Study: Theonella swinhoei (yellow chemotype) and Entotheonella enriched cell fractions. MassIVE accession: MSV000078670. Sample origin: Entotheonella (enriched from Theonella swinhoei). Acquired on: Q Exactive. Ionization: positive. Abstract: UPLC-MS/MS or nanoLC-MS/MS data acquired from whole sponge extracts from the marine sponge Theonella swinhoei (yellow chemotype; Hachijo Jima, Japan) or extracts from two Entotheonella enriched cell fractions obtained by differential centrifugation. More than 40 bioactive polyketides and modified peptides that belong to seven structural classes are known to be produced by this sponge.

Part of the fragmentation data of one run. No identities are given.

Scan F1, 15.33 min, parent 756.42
414.1990 99
413.1955 357
369.1691 134
323.1637 66
299.0612 77
173.0597 167
149.0596 69
133.0860 332
113.0601 999
105.0339 274

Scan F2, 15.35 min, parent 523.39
425.8272 89
301.0592 213
300.0622 109
299.0615 163
228.2039 156
227.2005 999
197.1168 99
167.0553 100
133.0860 286
113.0601 734

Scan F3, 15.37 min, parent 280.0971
180.0028 62
179.0002 860
177.0050 34
160.9896 372
150.0267 98
149.0234 999
136.9533 356
118.9429 395
90.9483 57
57.0708 159

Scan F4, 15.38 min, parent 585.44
287.1276 30
228.2040 177
227.2007 999
197.1175 27
197.0965 25
177.1126 38
175.0756 28
173.0599 78
167.0705 38
133.0861 154

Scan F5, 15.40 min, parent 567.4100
535.2684 78
534.2678 232
380.1676 90
241.1430 77
228.2039 157
227.2006 999
197.1174 87
179.1067 50
173.0598 91
133.0860 208

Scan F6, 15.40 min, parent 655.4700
241.1431 70
239.1278 43
228.2039 158
227.2005 999
197.1174 66
179.1066 53
177.1124 55
175.0754 40
173.0598 117
167.0704 52

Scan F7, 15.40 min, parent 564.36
534.2673 446
380.1678 118
242.1468 134
241.1434 806
239.1275 112
198.1208 133
197.1173 999
179.1066 370
151.1118 199
133.0860 378

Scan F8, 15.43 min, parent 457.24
241.1434 62
239.1278 249
197.1171 95
195.1015 144
179.1065 62
177.0910 101
133.0860 263
125.0000 84
113.0600 999
105.0339 80

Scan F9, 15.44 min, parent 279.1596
179.0002 999
160.9896 445
150.0267 97
149.0234 956
136.9533 387
118.9429 434
109.0319 167
90.9483 58
81.0009 171
57.0708 166

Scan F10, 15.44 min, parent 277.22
249.1879 50
219.0477 34
193.1255 40
177.0050 72
158.9942 33
151.0785 38
149.0234 999
123.0475 38
109.0320 225
81.0009 197

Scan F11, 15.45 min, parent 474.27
241.1438 97
239.1276 475
197.1173 188
195.1016 320
177.1123 93
177.0909 99
173.0598 67
133.0860 485
113.0601 999
105.0339 110

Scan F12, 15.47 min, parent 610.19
356.0705 168
355.0698 544
299.0616 283
285.0095 452
241.1431 187
239.0950 298
227.2005 999
197.1171 201
173.0598 132
133.0860 288

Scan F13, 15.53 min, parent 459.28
241.1434 196
239.1280 110
236.1493 110
197.1173 252
179.1067 149
151.1119 116
133.0860 326
125.0001 101
113.0601 999
105.0340 137

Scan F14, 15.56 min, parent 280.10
219.0476 26
197.0107 30
180.0026 53
179.0001 719
177.0051 27
160.9895 273
150.0267 107
149.0234 999
136.9533 106
118.9429 116

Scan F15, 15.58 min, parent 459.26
241.1432 222
236.1491 116
225.0428 79
197.1172 309
179.1066 206
151.1117 116
133.0860 308
125.0000 111
113.0600 999
105.0339 135

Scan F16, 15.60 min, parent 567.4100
535.2625 52
534.2676 172
380.1676 63
228.2040 176
227.2006 999
197.1174 42
177.1129 54
173.0598 102
167.0706 43
133.0861 233

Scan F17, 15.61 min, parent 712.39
414.1985 258
413.1957 999
369.1691 376
341.1747 126
323.1628 133
239.1274 192
177.1127 168
175.0755 123
173.0598 340
149.0598 130

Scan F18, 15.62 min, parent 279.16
180.0027 65
179.0001 999
177.0050 49
160.9895 429
150.0267 88
149.0233 845
136.9532 132
118.9428 153
109.0319 133
81.0009 113

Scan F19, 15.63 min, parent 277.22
249.1880 51
219.0478 45
193.1255 38
177.0052 82
158.9943 39
151.0785 39
149.0234 999
123.0476 37
109.0320 224
81.0009 185

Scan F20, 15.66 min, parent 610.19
418.9949 97
356.0704 135
355.0699 447
299.0617 246
285.0095 358
241.1432 101
239.0949 243
227.2005 999
173.0599 143
133.0861 248

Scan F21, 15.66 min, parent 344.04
252.9970 33
250.9999 54
176.9891 80
174.9922 391
133.0860 88
98.9846 999
89.0603 122
80.9485 26

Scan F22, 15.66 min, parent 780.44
780.4424 279
763.4316 197
762.4277 356
732.4185 170
608.3292 197
535.3174 160
534.3281 187
517.3024 191
133.0860 324
113.0601 999

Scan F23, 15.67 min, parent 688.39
327.1592 141
255.1379 77
239.1262 44
211.1481 152
177.1125 53
173.0598 110
133.0860 310
114.0633 62
113.0600 999
105.0339 274

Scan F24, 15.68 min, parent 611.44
357.0684 118
356.0706 186
355.0698 480
299.0616 281
285.0096 421
239.0948 250
228.2040 147
227.2006 999
173.0598 153
133.0861 263

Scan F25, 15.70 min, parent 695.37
693.3419 243
414.1996 246
413.1957 999
369.1687 326
295.1691 243
241.1434 351
239.1274 465
197.1172 228
195.1016 206
173.0598 677

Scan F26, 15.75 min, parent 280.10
197.0107 32
180.0025 72
179.0001 999
177.0051 35
161.9921 33
160.9895 465
150.0267 86
149.0234 893
136.9533 161
118.9429 156

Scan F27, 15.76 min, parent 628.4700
287.1274 34
285.1118 62
241.0861 34
239.1277 38
228.2039 162
227.2005 999
177.1124 43
173.0598 137
167.0704 35
133.0861 157

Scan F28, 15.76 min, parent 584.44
287.1269 37
285.1114 38
239.1276 27
228.2038 168
227.2005 999
177.1125 33
175.0758 29
173.0598 92
167.0705 30
133.0860 131

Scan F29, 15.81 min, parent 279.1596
179.0002 794
160.9895 355
150.0267 91
149.0234 999
136.9533 313
118.9429 349
109.0320 157
90.9483 50
81.0009 155
57.0707 170

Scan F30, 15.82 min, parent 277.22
249.1879 48
219.0477 38
193.1254 33
177.0050 83
158.9941 36
151.0785 37
149.0234 999
123.0476 37
109.0319 223
81.0009 184
